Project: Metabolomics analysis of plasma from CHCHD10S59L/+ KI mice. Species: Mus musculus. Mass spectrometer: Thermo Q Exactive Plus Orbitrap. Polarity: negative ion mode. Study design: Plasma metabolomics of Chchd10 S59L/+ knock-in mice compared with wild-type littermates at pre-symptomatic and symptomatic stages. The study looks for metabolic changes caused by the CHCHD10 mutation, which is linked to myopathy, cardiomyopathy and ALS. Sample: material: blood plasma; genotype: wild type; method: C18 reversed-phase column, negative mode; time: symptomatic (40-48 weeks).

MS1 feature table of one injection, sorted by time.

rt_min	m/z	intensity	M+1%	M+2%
10.62	326.234	6.1e5	17	-
10.62	308.223	3.4e5	-	-
10.62	141.091	2.7e5	-	-
10.62	136.891	2.2e5	-	-
10.62	134.864	1.6e5	-	-
10.63	208.061	7.7e5	-	-
10.63	164.071	4.2e5	-	-
10.63	313.166	1.9e5	-	-
10.63	407.218	1.8e5	-	-
10.63	276.050	1.8e5	-	-
10.63	397.187	1.7e5	-	-
10.64	164.927	5.0e5	-	-
10.64	102.956	7.1e5	-	-
10.64	252.161	1.8e5	-	-
10.65	119.034	3.6e5	-	-
10.65	357.110	1.7e5	-	-
10.65	299.150	4.0e5	-	-
10.65	199.133	2.4e5	-	-
10.66	341.115	2.2e5	-	-
10.66	200.129	4.9e5	-	-
10.68	259.155	2.1e5	-	-
10.68	309.133	6.8e5	15	-
10.69	346.235	2.0e5	-	-
10.69	377.120	2.1e5	-	-
10.71	146.960	5.5e5	-	-
10.71	225.074	7.2e5	11	-
10.71	305.062	2.7e5	-	-
10.71	372.240	9.5e5	22	-
10.71	241.145	6.4e5	-	-
10.71	113.096	2.3e5	-	-
10.71	144.074	2.2e5	-	-
10.71	235.074	1.7e5	-	-
10.71	299.045	1.6e5	-	-
10.72	141.091	2.1e5	-	-
10.72	221.118	1.9e5	-	-
10.72	293.062	1.6e5	-	-
10.73	276.091	1.9e5	-	-
10.73	280.967	1.7e5	-	-
10.73	211.058	5.7e5	12	-
10.73	241.106	4.9e5	-	-
